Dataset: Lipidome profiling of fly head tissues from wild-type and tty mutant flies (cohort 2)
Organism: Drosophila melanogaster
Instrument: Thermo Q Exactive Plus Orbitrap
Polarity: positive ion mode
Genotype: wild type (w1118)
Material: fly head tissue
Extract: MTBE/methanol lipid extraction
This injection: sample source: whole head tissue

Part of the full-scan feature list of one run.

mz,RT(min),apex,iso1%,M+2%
392.287,15.83,1.6e5,-,-
814.638,15.84,3.3e5,-,-
684.203,15.84,1.7e5,-,-
478.388,15.84,1.5e5,-,-
831.725,15.85,1.0e6,-,-
800.671,15.85,3.6e5,-,-
822.715,15.85,1.6e5,-,-
682.596,15.85,1.2e5,-,-
379.335,15.85,2.2e5,-,-
759.645,15.87,2.6e5,-,-
776.680,15.87,1.6e5,-,-
763.662,15.87,1.2e5,-,-
786.665,15.88,5.1e5,-,-
840.654,15.88,2.0e5,-,-
880.667,15.88,1.5e5,-,-
762.661,15.88,1.4e5,-,-
315.122,15.88,1.4e5,-,-
731.577,15.90,1.6e5,-,-
782.463,15.90,1.5e5,-,-
642.478,15.90,1.5e5,-,-
535.471,15.90,1.4e5,-,-
813.635,15.91,4.7e5,-,-
839.651,15.91,3.8e5,-,-
873.770,15.91,2.1e5,-,-
881.879,15.91,1.7e5,-,-
568.983,15.91,1.5e5,-,-
368.264,15.91,1.3e5,-,-
822.734,15.92,5.0e5,-,-
905.679,15.92,2.2e5,-,-
786.602,15.92,1.2e5,-,-
777.681,15.92,1.2e5,-,-
838.697,15.92,1.6e5,-,-
377.320,15.92,1.5e5,-,-
928.831,15.93,1.0e6,62,-
915.819,15.93,9.3e5,-,-
785.662,15.93,8.9e5,-,-
811.678,15.93,8.5e5,58,18
743.616,15.93,1.8e5,-,-
787.669,15.93,1.6e5,-,-
856.737,15.94,2.4e5,68,-
